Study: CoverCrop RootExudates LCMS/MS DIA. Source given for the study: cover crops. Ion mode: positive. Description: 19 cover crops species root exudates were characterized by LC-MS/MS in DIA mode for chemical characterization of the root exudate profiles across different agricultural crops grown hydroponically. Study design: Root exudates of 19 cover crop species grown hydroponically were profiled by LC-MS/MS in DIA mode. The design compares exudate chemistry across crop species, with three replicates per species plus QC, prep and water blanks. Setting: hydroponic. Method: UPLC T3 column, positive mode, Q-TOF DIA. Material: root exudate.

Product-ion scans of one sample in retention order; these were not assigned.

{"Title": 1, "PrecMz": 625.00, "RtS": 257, "data": [[112.112, 100], [114.092, 90], [121.029, 138], [137.107, 103], [149.024, 408], [204.981, 130], [271.061, 397], [303.177, 108], [357.019, 81], [365.121, 897], [366.125, 147], [377.215, 191], [391.194, 142], [429.049, 83], [453.343, 75], [475.326, 951], [476.329, 240], [508.299, 165], [568.294, 85], [609.310, 135], [620.399, 999], [621.403, 320]]}

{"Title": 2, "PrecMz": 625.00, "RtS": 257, "data": [[112.112, 100], [114.092, 84], [121.029, 148], [137.107, 120], [149.024, 443], [204.981, 136], [271.060, 201], [303.178, 80], [357.019, 90], [365.121, 999], [366.125, 168], [377.214, 210], [391.194, 122], [429.049, 93], [475.325, 757], [476.329, 191], [508.299, 198], [521.331, 85], [568.294, 88], [609.309, 172], [620.399, 953], [621.402, 316]]}

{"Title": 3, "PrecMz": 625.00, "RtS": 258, "data": [[112.113, 87], [121.029, 157], [137.108, 152], [149.024, 449], [204.981, 142], [207.066, 74], [271.061, 85], [357.019, 94], [365.121, 999], [366.125, 174], [377.215, 165], [429.049, 101], [475.326, 523], [476.329, 132], [508.299, 302], [509.302, 77], [521.332, 88], [533.206, 85], [568.294, 80], [609.310, 166], [620.400, 832], [621.403, 269]]}

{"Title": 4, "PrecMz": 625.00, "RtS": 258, "data": [[112.113, 87], [121.029, 146], [137.108, 194], [149.024, 443], [204.981, 135], [207.066, 75], [219.186, 98], [357.019, 94], [365.121, 999], [366.125, 166], [377.214, 113], [429.050, 103], [475.326, 371], [476.328, 95], [508.299, 474], [509.302, 119], [521.332, 91], [533.206, 115], [568.295, 76], [609.309, 116], [620.399, 884], [621.403, 290]]}

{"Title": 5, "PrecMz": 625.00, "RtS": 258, "data": [[112.112, 72], [114.092, 70], [121.029, 125], [137.107, 196], [149.024, 361], [204.981, 112], [207.066, 66], [219.186, 100], [357.019, 72], [365.121, 863], [366.125, 146], [429.049, 76], [475.326, 285], [476.328, 68], [508.299, 480], [509.302, 126], [521.332, 78], [533.205, 117], [568.294, 69], [620.399, 999], [621.402, 331], [622.404, 70]]}

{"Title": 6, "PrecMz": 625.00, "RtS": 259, "data": [[112.112, 60], [114.091, 65], [121.029, 81], [137.108, 175], [149.024, 262], [204.981, 79], [207.066, 48], [219.186, 89], [337.249, 62], [365.121, 760], [366.125, 126], [475.326, 254], [476.329, 65], [508.300, 349], [509.303, 88], [521.331, 70], [533.206, 109], [568.293, 78], [583.293, 52], [620.399, 999], [621.403, 332], [622.405, 67]]}

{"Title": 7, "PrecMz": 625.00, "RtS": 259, "data": [[112.112, 61], [114.092, 69], [121.029, 58], [137.107, 157], [149.024, 185], [204.981, 50], [219.186, 77], [337.249, 100], [365.121, 872], [366.125, 151], [475.325, 349], [476.329, 87], [508.299, 264], [509.302, 66], [521.331, 72], [533.206, 98], [568.294, 153], [583.293, 68], [598.418, 53], [620.399, 999], [621.402, 324], [622.404, 65]]}

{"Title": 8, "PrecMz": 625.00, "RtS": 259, "data": [[112.112, 53], [114.092, 63], [137.108, 110], [149.024, 98], [219.186, 53], [337.249, 104], [365.121, 999], [366.125, 187], [435.220, 44], [453.344, 45], [475.325, 397], [476.328, 100], [508.299, 160], [521.331, 53], [533.205, 58], [568.294, 204], [569.300, 65], [583.293, 79], [598.417, 46], [620.399, 725], [621.402, 234], [622.404, 48]]}

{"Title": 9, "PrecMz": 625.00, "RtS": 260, "data": [[112.113, 38], [114.092, 50], [137.107, 60], [149.024, 58], [337.248, 67], [365.121, 999], [365.314, 42], [366.125, 194], [383.116, 37], [435.221, 34], [475.325, 340], [476.329, 86], [508.299, 106], [521.331, 36], [533.206, 38], [568.294, 162], [569.307, 97], [583.293, 84], [598.418, 39], [620.399, 523], [621.402, 171], [622.405, 36]]}

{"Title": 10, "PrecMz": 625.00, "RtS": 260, "data": [[114.092, 47], [137.107, 34], [149.024, 50], [277.069, 32], [337.248, 35], [365.122, 999], [365.314, 45], [366.124, 207], [383.116, 38], [475.325, 231], [476.329, 57], [508.299, 106], [521.331, 38], [533.205, 42], [568.293, 92], [569.312, 166], [570.315, 41], [583.293, 113], [584.293, 32], [598.418, 38], [620.399, 495], [621.402, 159]]}

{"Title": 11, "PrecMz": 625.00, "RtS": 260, "data": [[114.092, 55], [149.024, 60], [204.981, 44], [365.122, 999], [365.314, 43], [366.125, 202], [383.116, 46], [475.325, 155], [476.328, 38], [508.299, 177], [509.302, 44], [521.331, 49], [533.206, 76], [568.294, 49], [569.314, 351], [570.317, 90], [583.293, 160], [584.295, 43], [598.418, 41], [620.399, 594], [621.403, 195], [622.405, 41]]}

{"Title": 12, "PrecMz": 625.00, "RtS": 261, "data": [[112.112, 49], [114.092, 73], [133.087, 40], [149.024, 83], [204.982, 77], [365.121, 999], [366.125, 170], [383.116, 53], [475.325, 102], [508.300, 382], [509.303, 103], [521.332, 75], [533.206, 136], [569.315, 740], [570.318, 188], [583.294, 205], [584.297, 53], [585.290, 71], [598.417, 50], [620.400, 862], [621.403, 275], [622.405, 57]]}

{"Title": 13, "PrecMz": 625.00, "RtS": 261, "data": [[112.113, 51], [114.092, 71], [133.087, 50], [149.024, 84], [204.981, 85], [311.184, 57], [347.204, 67], [365.121, 489], [366.125, 79], [508.300, 504], [509.303, 127], [521.332, 80], [533.206, 124], [569.315, 999], [570.318, 250], [571.320, 56], [583.294, 175], [585.290, 96], [598.418, 45], [620.400, 870], [621.403, 279], [622.404, 57]]}

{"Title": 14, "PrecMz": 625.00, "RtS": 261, "data": [[112.112, 41], [114.092, 57], [133.087, 48], [149.023, 73], [204.981, 77], [311.183, 60], [347.204, 94], [365.121, 170], [508.299, 440], [509.302, 112], [521.331, 81], [533.204, 70], [547.332, 37], [569.314, 999], [570.317, 252], [571.319, 56], [583.293, 143], [584.297, 38], [585.289, 90], [620.399, 745], [621.402, 244], [622.405, 49]]}

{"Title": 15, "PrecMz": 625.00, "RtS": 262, "data": [[112.112, 43], [114.092, 52], [133.086, 48], [149.024, 77], [204.981, 81], [311.183, 60], [347.204, 120], [348.217, 43], [365.121, 60], [422.261, 51], [508.300, 341], [509.302, 85], [521.331, 86], [533.205, 39], [569.315, 999], [570.318, 249], [571.320, 56], [583.294, 131], [585.289, 95], [620.399, 720], [621.403, 238], [622.405, 49]]}

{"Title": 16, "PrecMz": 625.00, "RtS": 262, "data": [[112.112, 41], [114.091, 46], [133.086, 42], [149.024, 85], [204.981, 98], [311.183, 59], [347.204, 146], [348.218, 49], [385.972, 43], [422.262, 64], [508.300, 267], [509.302, 70], [521.331, 74], [549.201, 43], [569.315, 999], [570.318, 249], [571.320, 55], [583.294, 112], [585.289, 97], [620.400, 700], [621.403, 226], [622.405, 44]]}

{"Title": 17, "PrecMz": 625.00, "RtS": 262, "data": [[114.092, 47], [133.087, 56], [149.024, 85], [204.981, 100], [311.183, 55], [347.204, 175], [348.214, 45], [357.019, 44], [385.973, 49], [422.262, 57], [429.050, 46], [508.300, 283], [509.303, 72], [521.332, 53], [549.201, 47], [569.315, 999], [570.321, 205], [571.324, 53], [583.294, 89], [585.289, 114], [620.399, 600], [621.403, 194]]}

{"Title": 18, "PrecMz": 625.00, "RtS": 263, "data": [[114.092, 33], [133.086, 53], [149.024, 58], [204.981, 65], [311.183, 36], [347.204, 140], [348.213, 30], [385.972, 30], [422.260, 29], [429.050, 30], [449.310, 33], [508.300, 247], [509.303, 64], [547.333, 44], [549.201, 32], [569.315, 999], [570.320, 226], [571.322, 43], [583.293, 62], [585.288, 120], [620.399, 344], [621.403, 112]]}

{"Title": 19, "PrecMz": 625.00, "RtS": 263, "data": [[89.060, 20], [114.091, 22], [133.086, 43], [149.024, 34], [204.981, 34], [311.183, 20], [347.204, 97], [421.241, 22], [449.309, 35], [479.247, 19], [508.299, 152], [509.303, 39], [547.333, 35], [569.315, 999], [570.318, 224], [571.321, 35], [583.293, 48], [585.288, 88], [586.292, 21], [607.368, 20], [620.399, 194], [621.402, 63]]}

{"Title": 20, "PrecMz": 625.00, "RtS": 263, "data": [[114.092, 23], [133.086, 34], [149.024, 25], [184.133, 23], [204.981, 20], [347.204, 100], [421.241, 28], [449.310, 47], [479.247, 23], [508.299, 103], [509.302, 26], [521.331, 19], [547.333, 31], [549.202, 19], [569.315, 999], [570.318, 216], [571.323, 43], [583.294, 58], [585.289, 66], [607.368, 24], [620.399, 224], [621.402, 73]]}

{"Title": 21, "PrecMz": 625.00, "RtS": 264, "data": [[114.092, 58], [133.086, 51], [184.133, 65], [311.183, 42], [347.204, 238], [421.241, 79], [422.257, 46], [449.310, 135], [479.247, 51], [508.299, 128], [521.331, 41], [547.332, 41], [549.202, 46], [569.315, 999], [570.318, 248], [571.319, 54], [583.293, 126], [585.289, 85], [607.368, 55], [620.399, 601], [621.403, 196], [622.405, 40]]}

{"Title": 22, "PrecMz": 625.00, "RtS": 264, "data": [[114.092, 110], [166.123, 80], [184.133, 155], [284.222, 69], [311.183, 74], [347.204, 479], [348.208, 79], [421.241, 177], [422.257, 103], [435.221, 76], [449.309, 270], [450.312, 67], [479.246, 77], [508.299, 99], [549.201, 114], [569.314, 808], [570.318, 205], [583.293, 147], [585.290, 70], [607.368, 96], [620.399, 999], [621.402, 319]]}

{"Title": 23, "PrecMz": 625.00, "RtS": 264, "data": [[112.112, 99], [114.092, 165], [149.024, 97], [166.123, 163], [184.134, 338], [284.223, 160], [311.184, 117], [347.204, 848], [348.208, 144], [361.184, 96], [421.241, 308], [422.257, 145], [435.220, 124], [449.310, 427], [479.247, 113], [549.201, 266], [569.314, 429], [570.318, 107], [583.293, 109], [607.368, 145], [620.399, 999], [621.403, 325]]}

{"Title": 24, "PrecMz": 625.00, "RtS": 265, "data": [[112.112, 110], [114.092, 172], [149.024, 112], [166.123, 209], [184.133, 428], [284.223, 196], [311.183, 131], [347.204, 999], [348.208, 161], [361.183, 103], [363.068, 121], [421.241, 343], [422.253, 119], [435.220, 141], [449.310, 475], [450.312, 111], [479.246, 127], [549.201, 322], [569.314, 133], [607.368, 199], [620.399, 582], [621.402, 187]]}

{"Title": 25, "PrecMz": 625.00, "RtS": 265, "data": [[112.112, 115], [114.092, 160], [149.024, 102], [166.123, 146], [184.134, 310], [227.060, 104], [284.223, 145], [311.183, 149], [347.204, 999], [348.208, 160], [350.241, 118], [361.184, 107], [363.069, 110], [421.241, 357], [422.250, 85], [435.220, 132], [449.310, 494], [450.312, 120], [479.246, 122], [549.201, 234], [607.368, 206], [620.399, 246]]}

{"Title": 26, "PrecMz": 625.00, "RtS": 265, "data": [[112.112, 121], [114.092, 171], [149.024, 93], [184.133, 186], [227.060, 133], [311.183, 214], [347.204, 999], [348.209, 167], [350.241, 146], [361.183, 115], [421.241, 447], [422.246, 93], [435.221, 152], [449.310, 727], [450.312, 170], [451.251, 93], [465.269, 97], [479.246, 112], [535.346, 98], [549.201, 140], [607.368, 222], [620.398, 111]]}

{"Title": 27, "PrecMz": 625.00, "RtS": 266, "data": [[112.112, 131], [114.092, 153], [149.024, 72], [184.133, 86], [227.060, 125], [311.183, 219], [347.204, 913], [348.208, 153], [350.241, 119], [361.184, 112], [415.164, 57], [421.241, 463], [422.245, 91], [435.220, 163], [449.310, 999], [450.313, 242], [451.251, 109], [465.268, 117], [479.246, 81], [535.346, 100], [607.368, 189], [608.371, 61]]}

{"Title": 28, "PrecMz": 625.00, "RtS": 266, "data": [[112.112, 119], [114.092, 117], [149.024, 52], [157.134, 48], [227.060, 80], [273.168, 46], [311.183, 155], [347.204, 730], [348.209, 126], [350.241, 67], [361.183, 88], [421.241, 358], [422.244, 68], [435.220, 160], [449.310, 999], [450.313, 237], [451.251, 120], [465.269, 127], [479.246, 57], [535.346, 86], [607.367, 150], [608.370, 45]]}

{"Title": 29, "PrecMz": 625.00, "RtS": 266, "data": [[112.112, 147], [114.092, 118], [149.024, 55], [157.133, 65], [227.060, 53], [273.168, 50], [311.184, 132], [347.204, 756], [348.209, 133], [361.183, 88], [421.241, 314], [422.244, 61], [435.220, 166], [449.310, 999], [450.313, 238], [451.251, 120], [465.268, 135], [479.246, 71], [535.346, 85], [563.216, 59], [607.368, 160], [612.321, 67]]}

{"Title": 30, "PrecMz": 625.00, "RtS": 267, "data": [[112.112, 221], [114.092, 141], [157.134, 104], [239.212, 67], [311.183, 157], [335.111, 84], [347.204, 999], [348.209, 175], [361.184, 124], [421.241, 378], [422.244, 73], [435.221, 210], [449.310, 981], [450.313, 230], [451.252, 110], [465.268, 134], [479.246, 102], [535.346, 110], [563.216, 122], [607.367, 190], [608.371, 65], [612.320, 106]]}

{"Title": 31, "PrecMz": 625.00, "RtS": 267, "data": [[112.112, 234], [114.092, 147], [157.134, 87], [307.238, 75], [311.183, 172], [335.111, 113], [347.204, 999], [348.210, 185], [361.183, 145], [421.241, 454], [422.244, 89], [435.220, 193], [448.277, 65], [449.309, 737], [450.312, 172], [465.269, 86], [479.247, 119], [535.347, 155], [563.216, 191], [574.357, 81], [607.367, 189], [612.320, 129]]}

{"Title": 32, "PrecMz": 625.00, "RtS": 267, "data": [[112.112, 224], [114.055, 75], [114.092, 153], [307.238, 91], [311.183, 172], [335.110, 138], [347.204, 999], [348.210, 190], [361.183, 168], [421.241, 567], [422.245, 113], [435.221, 201], [448.278, 89], [449.309, 571], [450.312, 129], [479.246, 90], [535.347, 201], [563.216, 219], [574.358, 115], [593.387, 73], [607.367, 170], [612.320, 148]]}

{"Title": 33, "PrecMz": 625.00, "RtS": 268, "data": [[86.060, 93], [112.112, 202], [114.055, 100], [114.092, 172], [300.196, 112], [307.239, 104], [311.183, 168], [335.111, 157], [347.204, 999], [348.210, 187], [361.184, 180], [421.241, 575], [422.244, 107], [435.220, 215], [448.279, 92], [449.309, 516], [450.312, 121], [535.346, 197], [563.216, 198], [574.357, 116], [607.368, 165], [612.320, 169]]}

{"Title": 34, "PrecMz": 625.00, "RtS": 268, "data": [[86.060, 106], [112.113, 196], [114.055, 105], [114.091, 189], [273.168, 104], [300.197, 134], [311.183, 133], [335.111, 179], [347.204, 999], [348.209, 183], [361.183, 179], [421.241, 488], [435.220, 217], [448.278, 120], [449.309, 759], [450.312, 177], [535.347, 172], [563.216, 175], [574.358, 111], [588.409, 141], [607.368, 167], [612.320, 245]]}

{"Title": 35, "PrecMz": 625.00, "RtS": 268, "data": [[112.112, 195], [114.092, 215], [202.159, 117], [273.167, 151], [300.196, 105], [307.238, 114], [311.183, 113], [335.110, 246], [347.204, 898], [348.209, 169], [361.184, 146], [421.241, 418], [435.220, 222], [448.277, 112], [449.309, 999], [450.313, 247], [535.347, 130], [563.215, 154], [588.409, 263], [607.367, 153], [612.320, 381], [613.326, 134]]}

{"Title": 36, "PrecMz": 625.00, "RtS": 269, "data": [[112.112, 189], [114.091, 219], [202.159, 106], [273.167, 211], [307.239, 156], [311.183, 91], [335.110, 328], [347.204, 840], [348.210, 154], [361.183, 131], [421.241, 411], [435.220, 221], [448.277, 98], [449.309, 999], [450.312, 230], [535.346, 125], [563.216, 176], [588.410, 405], [589.413, 135], [607.368, 147], [612.320, 501], [613.331, 230]]}

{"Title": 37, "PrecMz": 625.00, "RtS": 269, "data": [[112.112, 256], [114.092, 267], [273.168, 313], [307.238, 308], [311.183, 149], [335.110, 546], [347.204, 999], [348.209, 179], [361.183, 142], [421.241, 660], [422.245, 122], [435.220, 330], [449.309, 919], [450.312, 210], [535.347, 216], [563.216, 305], [588.409, 690], [589.412, 215], [607.367, 181], [612.320, 530], [613.336, 561], [614.340, 134]]}

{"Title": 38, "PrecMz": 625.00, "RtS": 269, "data": [[112.112, 226], [114.091, 222], [225.160, 145], [273.168, 331], [307.238, 351], [311.183, 145], [335.110, 537], [347.204, 843], [348.209, 165], [361.183, 137], [421.241, 830], [422.245, 160], [435.220, 399], [449.309, 500], [535.346, 181], [563.216, 324], [588.409, 846], [589.412, 273], [607.367, 217], [612.319, 290], [613.339, 999], [614.343, 267]]}

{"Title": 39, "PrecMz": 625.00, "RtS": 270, "data": [[112.112, 116], [114.092, 126], [225.160, 74], [273.167, 199], [307.238, 188], [311.183, 78], [335.110, 249], [347.204, 428], [348.210, 84], [421.240, 551], [422.245, 106], [435.220, 258], [449.309, 139], [535.346, 80], [563.216, 161], [566.426, 85], [588.409, 695], [589.412, 239], [607.367, 138], [612.319, 81], [613.339, 999], [614.343, 268]]}

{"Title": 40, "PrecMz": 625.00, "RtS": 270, "data": [[112.112, 76], [114.091, 86], [133.086, 60], [273.168, 146], [307.238, 81], [311.184, 48], [335.110, 117], [347.204, 268], [348.211, 59], [421.241, 343], [422.245, 66], [435.220, 167], [449.309, 49], [563.215, 63], [566.427, 76], [588.409, 644], [589.412, 211], [607.368, 88], [608.378, 52], [613.340, 999], [614.344, 271], [615.345, 58]]}

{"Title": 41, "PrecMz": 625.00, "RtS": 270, "data": [[112.112, 57], [114.092, 75], [133.086, 59], [273.167, 119], [307.238, 35], [311.183, 40], [335.110, 58], [347.204, 186], [348.210, 41], [421.240, 242], [422.245, 50], [435.220, 112], [479.246, 34], [566.427, 63], [588.409, 527], [589.412, 174], [591.359, 48], [607.366, 62], [608.379, 45], [613.340, 999], [614.344, 261], [615.346, 59]]}

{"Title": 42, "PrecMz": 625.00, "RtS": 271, "data": [[112.112, 51], [114.091, 72], [133.086, 55], [273.167, 120], [311.183, 39], [335.111, 48], [347.204, 143], [405.210, 32], [421.240, 219], [422.245, 44], [435.220, 80], [566.427, 49], [577.229, 31], [588.409, 373], [589.412, 122], [591.358, 51], [607.366, 57], [608.380, 47], [613.340, 999], [613.590, 34], [614.344, 272], [615.346, 64]]}

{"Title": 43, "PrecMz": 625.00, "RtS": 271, "data": [[112.112, 44], [114.091, 69], [133.087, 57], [273.168, 107], [311.184, 33], [335.110, 34], [347.204, 89], [405.211, 29], [421.241, 158], [422.246, 32], [435.220, 50], [449.310, 49], [577.232, 28], [588.410, 207], [589.412, 65], [591.359, 52], [607.367, 70], [608.379, 46], [613.340, 999], [613.591, 35], [614.344, 275], [615.345, 64]]}

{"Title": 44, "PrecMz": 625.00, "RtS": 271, "data": [[89.060, 24], [112.112, 29], [114.092, 58], [133.086, 55], [177.112, 24], [273.167, 81], [335.110, 34], [337.211, 28], [347.204, 51], [421.241, 76], [435.221, 24], [449.310, 67], [577.231, 23], [588.409, 75], [589.412, 23], [591.359, 49], [607.367, 56], [608.379, 45], [613.340, 999], [613.591, 37], [614.344, 277], [615.346, 67]]}

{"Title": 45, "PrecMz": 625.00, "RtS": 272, "data": [[89.060, 26], [112.112, 23], [114.091, 49], [133.086, 59], [177.112, 27], [273.167, 61], [335.110, 32], [337.209, 28], [347.204, 38], [405.209, 17], [421.240, 27], [449.310, 89], [450.312, 22], [577.233, 17], [588.409, 24], [591.358, 59], [592.363, 17], [607.368, 36], [608.382, 44], [613.340, 999], [614.344, 238], [615.351, 52]]}

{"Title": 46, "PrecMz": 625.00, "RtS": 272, "data": [[89.060, 21], [112.112, 19], [114.092, 41], [133.086, 48], [149.024, 13], [177.112, 22], [273.168, 42], [335.111, 25], [337.210, 25], [347.204, 24], [397.133, 13], [405.210, 14], [449.309, 97], [450.312, 24], [579.212, 13], [591.359, 47], [592.364, 15], [607.367, 17], [608.384, 32], [613.340, 999], [614.346, 237], [615.350, 45]]}

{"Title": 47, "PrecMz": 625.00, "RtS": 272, "data": [[89.060, 23], [112.112, 29], [114.092, 69], [133.086, 56], [177.112, 25], [273.168, 45], [311.183, 19], [335.111, 31], [337.210, 46], [347.204, 27], [397.133, 26], [405.210, 24], [449.310, 194], [450.312, 46], [577.232, 19], [579.211, 22], [591.359, 52], [608.384, 36], [613.340, 999], [613.591, 37], [614.344, 280], [615.346, 66]]}

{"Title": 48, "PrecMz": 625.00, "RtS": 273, "data": [[112.112, 53], [114.092, 137], [133.086, 62], [149.024, 33], [205.088, 86], [273.167, 58], [311.183, 38], [335.110, 34], [337.210, 93], [397.133, 44], [405.210, 40], [436.278, 31], [449.309, 412], [450.312, 104], [577.230, 39], [579.211, 58], [591.359, 52], [613.340, 999], [613.590, 31], [614.344, 267], [615.346, 61], [621.383, 38]]}

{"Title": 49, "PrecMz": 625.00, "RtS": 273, "data": [[112.112, 106], [114.092, 334], [133.085, 67], [149.024, 76], [163.033, 96], [205.087, 270], [210.148, 71], [273.168, 85], [311.183, 73], [337.210, 263], [350.241, 70], [397.133, 69], [405.210, 86], [436.278, 90], [449.310, 999], [450.313, 246], [523.273, 81], [577.232, 88], [579.211, 193], [613.340, 910], [614.344, 247], [621.384, 88]]}

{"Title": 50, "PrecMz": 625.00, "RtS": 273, "data": [[112.112, 93], [114.092, 381], [149.024, 75], [163.033, 105], [205.085, 241], [210.148, 58], [273.167, 87], [311.183, 65], [337.210, 352], [350.240, 78], [391.230, 64], [405.209, 74], [436.278, 119], [449.309, 999], [450.312, 236], [523.272, 102], [577.232, 69], [579.211, 214], [597.309, 60], [613.340, 289], [614.344, 80], [621.383, 97]]}

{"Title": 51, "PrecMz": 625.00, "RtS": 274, "data": [[112.112, 71], [114.092, 345], [149.024, 78], [163.033, 68], [205.083, 144], [273.167, 74], [311.183, 51], [337.210, 332], [338.213, 57], [350.241, 72], [391.229, 87], [405.210, 60], [436.278, 115], [449.310, 999], [450.312, 241], [465.270, 57], [479.245, 50], [523.273, 102], [579.212, 136], [597.308, 50], [613.340, 73], [621.383, 94]]}

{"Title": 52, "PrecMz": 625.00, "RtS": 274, "data": [[112.113, 53], [114.092, 215], [149.023, 60], [205.082, 66], [207.067, 34], [210.148, 47], [273.167, 57], [311.183, 38], [337.210, 191], [350.241, 52], [391.230, 86], [405.209, 41], [436.278, 72], [449.310, 999], [449.524, 32], [450.313, 241], [465.271, 56], [479.246, 34], [523.273, 71], [579.212, 51], [588.408, 53], [621.383, 92]]}

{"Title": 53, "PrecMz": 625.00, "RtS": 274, "data": [[112.113, 44], [114.092, 132], [149.023, 51], [210.148, 49], [273.167, 52], [337.210, 99], [350.241, 44], [391.230, 102], [405.209, 33], [410.302, 28], [436.278, 46], [449.310, 999], [449.524, 36], [450.313, 245], [451.315, 31], [465.270, 58], [471.348, 30], [479.247, 29], [523.272, 52], [588.409, 74], [621.383, 118], [622.386, 35]]}

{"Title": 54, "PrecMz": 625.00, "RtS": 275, "data": [[112.112, 45], [114.092, 108], [149.023, 40], [210.149, 43], [273.167, 44], [337.210, 50], [350.242, 59], [391.230, 138], [405.209, 34], [413.127, 36], [436.278, 39], [449.310, 999], [449.524, 36], [450.313, 236], [451.315, 30], [465.270, 79], [479.247, 32], [523.272, 48], [588.409, 105], [589.412, 35], [621.383, 164], [622.386, 52]]}

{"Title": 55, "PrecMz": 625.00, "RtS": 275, "data": [[112.112, 63], [114.092, 124], [149.023, 43], [210.148, 56], [228.066, 40], [273.167, 45], [350.241, 88], [391.230, 233], [392.233, 40], [405.209, 42], [413.127, 81], [436.278, 49], [449.310, 999], [450.312, 243], [465.269, 128], [479.246, 53], [523.273, 67], [588.409, 220], [589.412, 72], [593.226, 56], [621.383, 242], [622.386, 77]]}

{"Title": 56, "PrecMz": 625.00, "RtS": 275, "data": [[112.112, 120], [114.092, 192], [149.024, 68], [210.149, 78], [350.241, 158], [391.230, 435], [392.234, 81], [405.209, 75], [413.126, 173], [436.278, 71], [449.309, 999], [450.312, 238], [465.268, 256], [479.246, 100], [495.276, 67], [523.272, 100], [566.427, 82], [588.409, 595], [589.412, 186], [593.226, 143], [621.383, 382], [622.386, 116]]}

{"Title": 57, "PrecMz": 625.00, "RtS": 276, "data": [[112.112, 155], [114.091, 240], [121.029, 85], [149.024, 88], [350.242, 190], [391.230, 545], [392.234, 99], [405.209, 101], [413.127, 252], [449.309, 584], [450.311, 142], [465.267, 379], [479.246, 152], [495.276, 115], [509.291, 98], [523.271, 108], [566.427, 142], [588.409, 999], [589.412, 320], [593.227, 205], [621.383, 390], [622.386, 131]]}

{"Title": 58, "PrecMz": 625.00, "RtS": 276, "data": [[112.112, 147], [114.092, 217], [271.061, 114], [350.241, 202], [391.230, 556], [392.234, 100], [405.209, 92], [413.126, 260], [436.278, 90], [449.309, 217], [465.267, 435], [466.271, 90], [479.246, 165], [495.277, 132], [509.293, 125], [523.273, 104], [566.427, 138], [588.409, 999], [589.412, 328], [593.226, 163], [621.383, 356], [622.386, 114]]}

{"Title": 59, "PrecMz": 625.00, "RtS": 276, "data": [[112.112, 164], [114.092, 245], [149.023, 118], [271.061, 153], [350.241, 288], [391.230, 718], [392.233, 126], [405.209, 106], [413.127, 372], [436.278, 145], [465.267, 597], [466.271, 124], [479.246, 209], [495.277, 195], [509.292, 153], [523.273, 112], [566.428, 132], [588.409, 999], [589.412, 323], [593.226, 130], [621.383, 440], [622.387, 138]]}

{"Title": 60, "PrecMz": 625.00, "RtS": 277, "data": [[112.112, 201], [114.092, 262], [149.023, 142], [200.071, 164], [261.131, 129], [271.061, 139], [350.242, 300], [391.230, 949], [392.234, 180], [413.127, 446], [436.278, 195], [448.279, 125], [465.267, 658], [466.271, 141], [479.246, 281], [495.277, 295], [523.272, 127], [566.427, 139], [588.409, 999], [589.412, 317], [621.383, 672], [622.386, 209]]}

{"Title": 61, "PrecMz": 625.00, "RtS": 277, "data": [[112.112, 184], [114.092, 223], [149.024, 156], [200.071, 220], [261.131, 140], [350.241, 201], [391.230, 999], [392.234, 179], [405.209, 114], [413.127, 361], [436.278, 153], [448.278, 172], [465.267, 512], [479.246, 301], [495.277, 258], [523.273, 130], [566.427, 122], [588.409, 925], [589.413, 298], [593.227, 133], [621.384, 776], [622.387, 256]]}

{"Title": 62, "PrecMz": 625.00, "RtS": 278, "data": [[112.112, 189], [114.092, 200], [121.029, 113], [149.024, 170], [200.071, 271], [261.131, 110], [350.241, 111], [391.230, 999], [392.234, 188], [405.210, 115], [413.127, 236], [448.279, 217], [465.267, 419], [479.246, 319], [495.277, 174], [523.273, 122], [566.427, 111], [588.409, 860], [589.412, 282], [593.227, 175], [621.383, 810], [622.386, 251]]}

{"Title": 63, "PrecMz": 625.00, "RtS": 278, "data": [[112.112, 209], [114.091, 174], [121.029, 140], [149.024, 209], [200.071, 355], [269.081, 94], [305.100, 130], [391.230, 999], [392.234, 172], [405.210, 119], [413.127, 129], [448.278, 192], [465.267, 454], [466.272, 108], [479.247, 303], [523.271, 106], [566.427, 108], [588.409, 824], [589.412, 258], [593.226, 187], [621.383, 823], [622.387, 265]]}
